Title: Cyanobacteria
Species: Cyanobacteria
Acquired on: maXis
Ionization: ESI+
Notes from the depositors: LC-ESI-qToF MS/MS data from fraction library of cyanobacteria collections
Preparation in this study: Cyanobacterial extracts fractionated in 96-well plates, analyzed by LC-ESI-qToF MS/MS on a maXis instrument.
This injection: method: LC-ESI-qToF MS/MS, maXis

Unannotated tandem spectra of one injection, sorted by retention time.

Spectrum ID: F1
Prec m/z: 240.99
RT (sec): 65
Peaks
57.06=950
156.90=990
162.97=10000
180.98=2969
185.91=930
199.00=1637
199.93=1010
202.45=990
213.96=990
220.97=950

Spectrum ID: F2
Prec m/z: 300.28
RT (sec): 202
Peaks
140.14=1072
140.17=812
209.15=1232
231.21=928
237.58=898
242.21=812
261.18=855
263.73=1261
264.24=913
300.28=10000

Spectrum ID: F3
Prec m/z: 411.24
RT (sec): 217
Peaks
61.38=1132
151.11=1036
223.13=2842
253.14=1113
279.16=1094
307.18=1171
365.19=3320
393.22=1285
409.22=1305
411.23=10000

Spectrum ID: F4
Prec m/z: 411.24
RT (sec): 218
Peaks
135.08=1411
153.04=1129
191.07=1191
223.12=1677
262.15=1144
306.17=1395
335.18=1176
365.19=2649
409.22=6440
411.23=10000

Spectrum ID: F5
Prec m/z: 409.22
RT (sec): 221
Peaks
191.06=1140
194.13=1298
223.13=1171
224.14=1218
262.15=1187
263.13=1266
363.17=3704
407.14=1155
407.21=3704
409.22=10000

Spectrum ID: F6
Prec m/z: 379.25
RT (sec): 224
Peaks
107.05=768
130.40=710
156.09=687
197.14=570
203.10=908
302.90=640
341.22=640
377.23=1420
379.20=920
379.24=10000

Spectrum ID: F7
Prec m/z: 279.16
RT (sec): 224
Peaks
101.00=898
181.14=828
191.06=999
203.10=10000
204.10=1113
204.13=956
221.12=1170
261.15=1384
277.15=2468
279.15=4707

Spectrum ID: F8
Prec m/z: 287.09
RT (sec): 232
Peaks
121.11=311
159.12=385
160.90=325
193.13=291
195.03=306
221.12=320
243.17=350
285.07=335
287.08=10000
287.31=1252

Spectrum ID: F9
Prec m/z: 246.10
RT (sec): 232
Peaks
116.05=6289
119.09=542
123.03=629
133.61=531
166.08=640
169.05=575
203.10=748
204.11=878
244.26=911
246.10=10000

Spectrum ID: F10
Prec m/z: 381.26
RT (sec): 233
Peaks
119.10=836
128.06=656
134.10=681
199.10=707
305.17=900
308.04=694
311.05=694
379.24=4331
381.22=861
381.26=10000

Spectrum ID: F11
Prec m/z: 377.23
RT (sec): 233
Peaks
95.05=964
100.08=790
146.06=774
161.09=916
187.07=853
283.14=884
308.16=837
343.19=916
375.21=5972
377.23=10000

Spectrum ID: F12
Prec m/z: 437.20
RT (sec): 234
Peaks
221.11=430
233.11=430
245.08=565
262.15=558
263.13=475
291.19=558
303.15=660
307.19=487
437.19=10000
437.25=1026

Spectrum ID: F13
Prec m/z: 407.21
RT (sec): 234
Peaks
191.07=1942
233.08=2903
235.13=1595
293.14=4050
305.17=1881
345.17=1472
359.22=1779
361.16=3621
363.17=1636
407.20=10000

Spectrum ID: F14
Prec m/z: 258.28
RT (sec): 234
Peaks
65.49=1128
105.00=937
125.09=994
163.11=1013
173.03=1033
178.95=1166
190.98=1185
239.17=975
256.11=1243
258.28=10000

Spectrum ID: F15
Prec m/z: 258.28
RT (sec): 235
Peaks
161.09=844
169.56=914
190.17=861
192.10=879
199.14=1037
203.60=1002
207.18=1335
219.08=931
256.26=861
258.28=10000

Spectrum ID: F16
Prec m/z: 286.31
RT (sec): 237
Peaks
95.08=773
106.09=1959
141.03=717
199.06=773
208.06=627
227.20=1478
254.51=638
270.24=1556
284.29=795
286.31=10000

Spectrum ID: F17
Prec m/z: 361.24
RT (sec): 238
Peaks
221.11=1062
231.06=769
274.15=1331
275.16=1294
275.18=745
317.17=854
347.21=903
359.22=793
361.19=977
361.23=10000

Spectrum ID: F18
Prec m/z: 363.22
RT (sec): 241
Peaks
141.07=1331
208.00=1415
223.12=1897
276.17=2230
286.31=1598
345.20=1431
361.20=4226
361.23=10000
363.21=8218
363.25=3960

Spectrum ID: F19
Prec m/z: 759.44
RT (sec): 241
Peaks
179.10=704
261.14=672
277.14=769
345.17=1631
346.17=663
391.21=10000
392.21=2161
393.22=1265
409.22=980

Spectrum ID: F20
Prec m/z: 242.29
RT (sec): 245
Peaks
113.97=923
133.11=977
135.08=888
141.02=835
148.32=800
149.13=781
152.06=835
159.12=1030
197.11=817
242.28=10000

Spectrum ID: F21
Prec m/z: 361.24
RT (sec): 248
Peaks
117.07=294
140.05=287
155.09=309
161.09=287
253.16=326
274.15=873
275.16=468
317.17=326
359.22=5024
361.23=10000

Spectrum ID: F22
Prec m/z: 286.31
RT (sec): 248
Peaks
140.05=3640
150.95=797
157.54=662
170.04=797
200.12=637
261.19=637
266.07=797
269.22=662
284.13=870
286.31=10000

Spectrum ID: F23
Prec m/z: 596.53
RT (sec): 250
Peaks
198.00=775
209.99=622
242.28=10000
243.29=2379
295.03=518
296.04=543
298.03=531
303.23=696
446.10=1410
447.10=1025

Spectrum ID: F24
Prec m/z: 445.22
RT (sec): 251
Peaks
261.14=875
290.18=782
331.19=828
377.23=10000
378.23=1565
379.24=1116
399.21=3096
400.21=782
401.22=725
431.27=840

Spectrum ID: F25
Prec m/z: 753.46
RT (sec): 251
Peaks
275.16=1407
361.23=1089
375.22=1120
377.23=10000
378.23=3079
393.22=1237
399.21=3801
401.23=4900
402.23=1827
403.25=1571

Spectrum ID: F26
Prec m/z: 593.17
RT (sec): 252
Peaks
198.00=10000
266.00=6001
267.00=4216
267.99=4238
295.03=5522
296.04=4573
297.03=4775
444.10=9312
445.10=4768
446.10=5283

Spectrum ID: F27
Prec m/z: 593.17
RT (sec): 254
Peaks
198.00=10000
200.00=5547
207.99=5098
266.00=5483
267.00=5054
275.16=4561
295.04=7603
296.04=5869
444.10=9165
446.10=7261

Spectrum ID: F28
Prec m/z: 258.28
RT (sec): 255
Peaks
62.11=481
106.07=669
141.04=481
157.10=505
191.03=516
210.10=587
239.06=693
256.26=575
256.30=5303
258.28=10000

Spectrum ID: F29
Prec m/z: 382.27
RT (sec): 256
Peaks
193.12=3742
194.13=5031
223.13=5507
236.13=3353
252.17=3863
275.16=4672
293.17=10000
380.25=4431
382.21=4191
382.26=6409

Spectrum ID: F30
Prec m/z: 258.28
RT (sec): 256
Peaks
97.10=535
105.07=545
109.11=577
119.20=567
159.12=545
179.05=545
216.62=631
256.30=10000
258.28=8311
258.37=620

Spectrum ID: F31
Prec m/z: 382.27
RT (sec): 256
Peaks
110.03=1748
193.12=2345
194.12=1707
235.13=2098
293.17=10000
363.25=3436
364.26=1995
380.25=2901
382.20=1954
382.26=4300

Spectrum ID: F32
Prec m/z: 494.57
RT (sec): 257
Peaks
76.03=851
144.97=717
151.13=955
186.08=776
253.11=731
270.12=717
270.31=821
294.94=671
494.31=2954
494.56=10000

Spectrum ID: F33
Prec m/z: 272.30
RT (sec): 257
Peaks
120.09=2603
123.51=2551
161.14=3674
177.45=2449
193.19=2805
205.09=2449
213.16=2705
270.27=2397
270.31=10000
272.29=8569

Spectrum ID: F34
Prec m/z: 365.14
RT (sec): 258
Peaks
105.07=110
158.96=125
243.10=130
265.14=112
286.31=457
347.25=114
362.24=148
363.25=2097
365.14=10000
365.26=259

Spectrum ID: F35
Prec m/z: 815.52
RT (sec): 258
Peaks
220.93=433
228.96=472
291.23=443
362.92=433
377.27=482
394.33=452
476.34=462
548.16=443
739.86=452
815.51=10000

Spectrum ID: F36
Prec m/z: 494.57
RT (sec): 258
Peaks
147.04=754
191.14=738
288.92=918
352.68=754
361.90=738
362.92=1082
381.31=820
417.14=738
494.31=2673
494.56=10000

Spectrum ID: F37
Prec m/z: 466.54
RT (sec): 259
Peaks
121.07=753
163.08=831
163.11=894
242.28=956
331.19=831
365.14=1317
463.27=1285
463.78=1191
466.26=988
466.53=10000

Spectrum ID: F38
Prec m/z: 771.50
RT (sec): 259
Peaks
211.10=243
215.08=205
243.12=235
331.17=218
347.19=247
365.13=1202
365.26=302
409.16=251
431.07=235
771.48=10000

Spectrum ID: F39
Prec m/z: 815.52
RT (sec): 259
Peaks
128.06=358
363.25=375
420.19=366
449.24=392
492.83=383
522.93=392
535.23=392
540.24=460
815.51=10000
815.64=596

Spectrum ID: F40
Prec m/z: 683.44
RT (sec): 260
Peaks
143.48=376
218.07=376
237.08=417
365.13=1067
371.16=581
375.22=581
430.26=410
611.34=431
683.43=10000
683.62=451

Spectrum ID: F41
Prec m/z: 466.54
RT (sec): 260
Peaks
107.08=632
233.15=941
312.14=731
381.27=1362
417.24=688
442.19=829
463.28=1222
463.78=646
466.53=10000
466.61=997

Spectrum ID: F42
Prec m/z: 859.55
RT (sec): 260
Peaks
226.95=837
295.16=898
313.19=1000
352.70=980
365.14=1041
390.27=1204
403.23=1571
445.16=1122
547.29=898
859.54=10000

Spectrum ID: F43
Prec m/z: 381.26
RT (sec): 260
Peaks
193.12=325
235.13=7085
236.13=1142
249.15=428
293.17=306
363.25=420
364.26=651
379.24=410
381.26=10000

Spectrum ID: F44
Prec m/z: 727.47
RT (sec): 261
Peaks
335.12=166
343.23=184
365.14=164
366.13=288
371.16=246
381.26=201
391.24=169
419.18=308
420.19=266
727.46=10000

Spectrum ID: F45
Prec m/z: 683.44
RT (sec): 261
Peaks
147.09=101
201.11=109
243.12=121
267.10=109
341.21=105
365.13=236
371.17=131
597.33=101
679.44=158
683.44=10000

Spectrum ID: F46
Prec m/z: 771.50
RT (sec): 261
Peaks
364.27=355
365.13=386
417.22=418
419.18=855
420.18=431
430.94=380
634.88=348
767.47=538
767.53=424
771.49=10000

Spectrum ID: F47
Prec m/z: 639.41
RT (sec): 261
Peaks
135.08=184
153.09=184
158.96=188
257.15=203
335.12=544
383.23=188
636.43=238
639.19=188
639.23=199
639.41=10000

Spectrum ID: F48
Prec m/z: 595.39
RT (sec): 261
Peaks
142.06=406
230.08=450
286.31=631
313.13=544
335.12=752
579.30=415
592.41=432
593.31=536
595.14=441
595.38=10000

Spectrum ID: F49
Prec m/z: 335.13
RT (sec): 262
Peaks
93.83=641
133.10=942
169.12=1951
254.02=668
265.05=772
289.18=969
291.16=641
333.06=694
333.20=3049
335.12=10000

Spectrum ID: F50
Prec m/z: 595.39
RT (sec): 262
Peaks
47.81=275
226.96=418
271.15=393
363.27=275
375.20=383
449.51=295
509.28=624
592.40=310
595.32=398
595.38=10000

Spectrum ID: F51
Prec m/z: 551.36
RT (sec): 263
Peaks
113.06=700
156.07=537
186.09=575
210.09=525
215.09=587
268.96=550
269.13=550
488.34=612
513.68=575
551.35=10000

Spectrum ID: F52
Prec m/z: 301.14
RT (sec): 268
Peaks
105.07=116
216.14=124
221.19=135
223.10=114
231.68=122
245.07=286
258.18=109
263.74=124
299.20=218
301.14=10000

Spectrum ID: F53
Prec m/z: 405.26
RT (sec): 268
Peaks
164.12=1345
219.14=1171
221.11=1171
263.16=1541
317.20=1301
318.21=1605
359.22=2278
388.26=1475
403.25=2104
405.26=10000

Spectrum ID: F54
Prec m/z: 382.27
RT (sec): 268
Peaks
133.06=1468
194.12=1552
235.13=10000
236.13=2034
279.15=3145
293.18=1489
301.14=2245
302.14=2914
345.24=3251
382.26=4444

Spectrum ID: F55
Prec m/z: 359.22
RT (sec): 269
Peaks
116.09=474
143.09=494
147.04=484
211.13=494
220.93=464
269.04=534
286.98=605
357.15=464
357.20=1371
359.22=10000

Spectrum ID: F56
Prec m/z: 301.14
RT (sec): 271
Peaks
98.72=366
107.05=379
175.11=303
187.12=331
198.15=331
245.08=724
262.10=331
298.35=310
301.14=10000
301.21=462

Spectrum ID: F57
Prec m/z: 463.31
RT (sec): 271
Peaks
111.04=296
112.24=218
164.12=221
199.09=228
215.09=382
233.05=189
242.29=214
337.16=218
461.28=382
463.30=10000

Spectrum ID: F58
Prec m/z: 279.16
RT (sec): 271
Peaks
111.08=820
149.02=10000
150.03=2698
167.03=1025
235.17=2318
239.10=836
277.17=1404
277.21=1499
279.16=836
279.19=1688

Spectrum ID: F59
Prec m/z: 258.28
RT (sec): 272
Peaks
87.30=753
133.09=839
142.97=702
151.11=822
203.92=770
215.07=805
232.13=856
237.49=891
256.30=1284
258.28=10000

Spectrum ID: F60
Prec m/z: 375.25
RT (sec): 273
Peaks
189.11=421
193.11=503
279.16=1434
284.16=368
290.18=526
317.37=375
318.17=398
373.16=616
373.23=1442
375.25=10000

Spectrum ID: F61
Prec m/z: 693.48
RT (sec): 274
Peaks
226.95=1113
240.89=814
316.22=797
343.07=897
349.27=797
359.22=2059
375.25=947
379.23=1080
556.38=797
693.47=10000

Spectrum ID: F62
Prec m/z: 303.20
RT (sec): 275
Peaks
105.07=512
117.07=476
154.00=413
173.13=494
300.99=458
301.14=1517
301.17=952
301.21=539
302.99=503
303.19=10000

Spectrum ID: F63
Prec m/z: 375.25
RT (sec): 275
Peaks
193.12=1572
249.15=2483
261.14=2334
277.14=1109
279.15=8711
280.97=927
373.17=1572
373.24=1159
375.21=1159
375.25=10000

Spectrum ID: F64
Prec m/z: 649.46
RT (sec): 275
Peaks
226.96=1002
243.53=701
279.16=787
286.30=901
365.26=715
379.24=1716
447.90=687
503.30=701
649.45=10000
649.52=773

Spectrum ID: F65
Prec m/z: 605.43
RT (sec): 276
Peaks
156.08=518
183.10=575
236.14=564
254.14=529
325.23=552
329.20=564
349.17=541
379.26=587
553.22=714
605.42=10000

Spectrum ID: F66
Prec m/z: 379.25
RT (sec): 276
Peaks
223.13=811
235.13=423
249.14=919
261.15=789
279.16=10000
280.16=1377
377.23=578
379.24=5596

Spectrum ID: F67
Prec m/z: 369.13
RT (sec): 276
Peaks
165.07=1667
166.08=1503
196.09=311
241.10=233
243.06=667
256.12=381
261.07=482
262.07=235
279.08=322
369.12=10000

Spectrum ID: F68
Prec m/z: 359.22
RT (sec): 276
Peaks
125.09=445
133.10=346
149.10=503
175.11=822
176.12=299
193.12=1058
239.16=388
282.75=320
357.20=335
359.22=10000

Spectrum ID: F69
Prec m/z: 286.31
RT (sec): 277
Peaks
86.07=374
135.08=471
204.01=340
204.05=409
217.08=395
251.57=534
263.06=312
267.76=312
284.33=2808
286.31=10000

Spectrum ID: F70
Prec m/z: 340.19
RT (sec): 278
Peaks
100.10=348
155.11=342
195.13=442
195.47=398
275.20=541
293.21=2742
294.22=703
321.24=591
322.24=734
340.19=10000

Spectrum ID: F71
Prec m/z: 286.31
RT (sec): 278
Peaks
119.87=289
128.99=295
187.00=264
204.02=320
247.22=295
257.25=271
284.29=277
284.33=3025
286.22=338
286.31=10000

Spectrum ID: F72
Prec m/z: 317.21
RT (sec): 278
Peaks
63.00=670
100.07=1362
137.11=465
166.09=465
229.07=465
260.24=497
277.22=454
289.56=540
315.23=649
317.21=10000

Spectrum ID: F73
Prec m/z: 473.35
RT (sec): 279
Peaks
121.10=818
181.05=634
220.11=634
403.26=751
424.90=668
431.18=801
453.09=935
456.22=785
473.23=851
473.34=10000

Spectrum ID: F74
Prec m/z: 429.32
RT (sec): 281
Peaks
158.96=1066
171.11=697
226.95=874
361.18=792
361.23=4468
362.24=1626
363.24=683
391.10=2268
427.25=683
429.32=10000

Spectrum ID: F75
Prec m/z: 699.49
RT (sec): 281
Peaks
158.96=827
220.93=848
226.95=1624
359.22=1334
361.23=10000
362.24=3247
362.92=869
363.25=962
379.25=569
697.45=952

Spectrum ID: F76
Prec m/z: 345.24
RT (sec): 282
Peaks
121.10=309
165.09=343
231.12=390
259.12=330
339.87=437
343.22=955
343.27=424
345.20=2898
345.24=10000
345.33=693

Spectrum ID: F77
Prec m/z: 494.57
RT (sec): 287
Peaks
219.14=948
220.93=892
226.95=1859
271.90=818
288.93=1078
361.24=930
419.28=892
447.84=818
494.29=818
494.56=10000

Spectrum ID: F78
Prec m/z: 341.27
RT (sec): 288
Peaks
173.00=743
195.14=941
240.23=804
256.16=834
275.20=1229
293.21=10000
294.21=2034
321.24=1852
341.21=1715
341.27=4021

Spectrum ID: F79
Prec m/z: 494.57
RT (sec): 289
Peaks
243.11=490
250.11=460
270.32=490
293.19=439
361.24=460
399.14=450
415.27=776
494.56=10000
494.65=511
494.77=725

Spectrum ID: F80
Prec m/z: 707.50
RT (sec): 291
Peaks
158.96=983
270.94=1089
361.24=2115
362.23=1495
374.30=1752
375.26=1389
391.24=983
482.87=1282
634.14=1025
707.49=10000

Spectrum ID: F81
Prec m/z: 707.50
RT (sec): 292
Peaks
226.95=2247
240.16=824
262.18=1385
369.23=1329
374.30=2097
377.33=1311
391.24=1423
468.24=843
698.48=843
707.49=10000

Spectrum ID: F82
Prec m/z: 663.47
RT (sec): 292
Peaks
251.16=1273
303.11=919
319.14=1273
345.16=877
361.24=1064
374.29=1440
378.08=981
660.40=1691
663.39=1127
663.46=10000

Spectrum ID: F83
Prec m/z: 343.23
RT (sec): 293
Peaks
137.13=665
202.11=649
237.12=649
324.57=665
326.21=617
340.39=601
341.16=617
341.26=1136
343.13=568
343.22=10000

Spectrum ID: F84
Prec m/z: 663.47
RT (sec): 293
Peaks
166.05=633
226.95=695
303.14=818
326.91=895
361.30=741
376.32=648
393.07=695
548.85=695
603.31=663
663.47=10000

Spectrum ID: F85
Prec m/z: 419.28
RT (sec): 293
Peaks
123.07=739
262.18=776
300.91=739
311.15=1146
350.14=869
375.29=758
377.25=980
416.39=924
419.23=4565
419.27=10000

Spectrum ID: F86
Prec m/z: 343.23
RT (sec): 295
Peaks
116.05=726
123.12=858
128.06=974
153.99=660
161.13=726
280.91=809
305.24=710
341.26=1089
343.22=10000
343.31=792

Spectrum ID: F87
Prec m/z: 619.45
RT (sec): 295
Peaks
90.98=684
226.95=734
262.10=532
270.31=557
287.04=557
315.27=532
577.28=557
615.42=570
619.44=10000
619.61=544

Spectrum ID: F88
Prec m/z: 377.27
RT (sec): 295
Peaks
195.12=1541
207.04=1813
222.16=1661
223.14=1752
248.10=1420
301.15=1389
333.24=2054
375.25=5708
377.26=10000
377.30=1420

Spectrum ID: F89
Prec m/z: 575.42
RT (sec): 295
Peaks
158.54=652
281.21=599
329.86=639
331.19=599
334.27=586
359.22=559
374.88=719
376.22=573
439.14=599
575.41=10000

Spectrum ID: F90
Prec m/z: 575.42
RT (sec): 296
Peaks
91.75=582
186.12=494
190.93=637
215.14=494
308.26=549
318.52=472
332.21=549
347.26=538
463.32=483
575.41=10000

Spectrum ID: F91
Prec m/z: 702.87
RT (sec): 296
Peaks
158.96=1018
159.97=606
226.95=800
267.06=715
288.94=728
347.25=812
379.24=10000
380.25=2605
420.29=606
430.91=594

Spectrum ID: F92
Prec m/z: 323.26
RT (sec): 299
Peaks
123.04=680
240.11=800
259.21=640
276.58=653
277.21=1293
320.27=746
320.37=627
321.24=1479
323.19=733
323.25=10000

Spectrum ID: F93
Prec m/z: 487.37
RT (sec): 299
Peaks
188.10=878
223.13=777
278.18=929
410.23=642
419.12=540
424.17=693
487.12=709
487.36=10000

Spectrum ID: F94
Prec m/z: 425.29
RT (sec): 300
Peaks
170.96=698
288.92=659
311.14=540
323.26=593
357.19=580
359.24=712
377.17=659
385.17=712
411.10=566
425.29=10000

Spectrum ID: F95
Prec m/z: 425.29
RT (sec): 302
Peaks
152.95=531
158.93=488
181.72=488
288.92=911
345.24=694
357.13=521
385.17=998
425.17=499
425.29=10000
425.55=575

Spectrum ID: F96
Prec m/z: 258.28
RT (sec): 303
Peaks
111.12=484
111.98=416
147.12=532
164.16=425
208.14=503
215.14=561
250.94=416
256.26=1132
256.30=909
258.28=10000

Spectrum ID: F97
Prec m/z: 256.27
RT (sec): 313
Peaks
79.73=539
100.07=412
102.09=464
135.09=486
139.07=391
202.46=433
206.15=676
207.85=475
211.93=486
256.26=10000

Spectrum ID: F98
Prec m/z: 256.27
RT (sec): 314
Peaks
137.13=378
175.99=378
189.80=350
204.12=350
212.17=336
214.24=343
217.19=385
237.22=308
243.93=343
256.26=10000

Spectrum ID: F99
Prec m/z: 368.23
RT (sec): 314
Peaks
115.05=948
215.09=721
267.23=804
285.98=721
308.26=784
336.41=763
366.22=721
368.22=10000

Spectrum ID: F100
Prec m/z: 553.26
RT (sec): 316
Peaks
226.95=394
251.16=289
308.77=283
353.09=283
419.19=424
420.18=283
504.30=283
512.00=326
553.26=10000
553.33=486

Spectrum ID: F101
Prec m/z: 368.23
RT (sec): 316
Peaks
79.50=703
191.15=721
224.01=721
261.13=721
277.23=809
282.32=791
325.22=703
327.22=773
366.31=844
368.22=10000

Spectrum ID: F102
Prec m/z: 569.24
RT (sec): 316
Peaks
158.96=729
226.95=1416
249.17=519
319.15=575
363.95=519
495.22=561
499.05=617
521.01=547
567.11=856
569.23=10000

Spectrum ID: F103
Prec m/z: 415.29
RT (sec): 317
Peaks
160.86=653
174.13=625
177.13=639
217.20=625
260.22=611
355.26=10000
356.26=2903
357.27=681
413.29=2014
415.28=1083

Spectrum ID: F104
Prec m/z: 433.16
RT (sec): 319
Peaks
158.97=753
199.15=534
203.06=630
210.47=616
226.95=1849
354.26=671
364.91=534
431.35=548
433.15=10000
433.24=959

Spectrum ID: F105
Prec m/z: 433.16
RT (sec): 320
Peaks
160.31=287
226.95=1355
226.99=298
295.71=255
371.33=239
386.86=399
387.14=255
431.27=351
433.15=10000
433.30=228

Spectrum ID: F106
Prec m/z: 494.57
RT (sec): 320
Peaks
109.07=521
220.93=521
242.28=406
245.10=380
263.13=433
288.92=865
291.70=380
461.29=557
492.55=512
494.56=10000

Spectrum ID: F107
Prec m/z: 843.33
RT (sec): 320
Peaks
226.95=3167
283.09=1002
433.15=10000
434.15=2164
437.24=930
437.44=859
566.89=1180
761.45=823
766.28=894
775.28=823

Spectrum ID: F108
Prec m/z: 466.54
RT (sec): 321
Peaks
149.13=371
153.04=371
172.17=399
186.09=352
341.23=409
353.26=457
438.49=561
466.30=381
466.41=533
466.53=10000

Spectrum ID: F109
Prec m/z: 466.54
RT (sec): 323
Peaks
131.56=460
158.96=366
235.13=403
365.63=347
375.72=375
423.09=413
463.27=385
464.25=469
466.53=10000
466.66=403

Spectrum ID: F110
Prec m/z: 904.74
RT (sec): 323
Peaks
95.05=813
226.95=2067
372.35=883
434.16=831
494.56=10000
495.57=3127
496.57=1255
497.57=972
498.91=883
635.88=936

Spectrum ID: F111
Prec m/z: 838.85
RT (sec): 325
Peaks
86.19=874
226.95=1461
413.26=779
427.25=1311
428.25=970
429.26=1339
430.27=1311
433.15=10000
434.16=1639
702.86=874

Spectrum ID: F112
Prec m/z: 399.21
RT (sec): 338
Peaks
121.03=934
156.14=723
329.25=706
341.17=776
373.87=635
399.21=10000
399.31=1464

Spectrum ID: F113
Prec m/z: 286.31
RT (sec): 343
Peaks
140.05=341
149.02=452
220.93=511
229.22=378
258.93=333
268.29=326
269.30=400
284.29=1022
286.17=348
286.31=10000

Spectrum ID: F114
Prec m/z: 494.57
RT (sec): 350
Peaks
220.93=269
226.95=565
242.28=380
288.92=581
350.90=280
360.70=312
381.30=613
448.24=301
493.00=269
494.57=10000

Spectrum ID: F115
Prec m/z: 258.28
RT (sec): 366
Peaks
111.08=671
126.10=627
147.12=685
186.91=743
213.86=627
235.95=627
237.92=758
256.27=1268
256.30=627
258.28=10000

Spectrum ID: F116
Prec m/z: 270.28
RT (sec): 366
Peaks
57.06=503
133.10=489
152.15=754
198.14=643
268.15=587
270.28=10000
270.31=1104

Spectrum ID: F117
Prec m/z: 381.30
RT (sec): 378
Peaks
107.96=790
109.10=2051
239.23=812
240.25=919
242.93=812
243.93=833
379.22=555
381.30=10000

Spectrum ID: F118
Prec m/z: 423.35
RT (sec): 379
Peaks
171.66=1021
185.88=644
217.13=927
288.92=722
357.16=801
361.99=832
385.18=738
411.83=785
423.21=706
423.34=10000
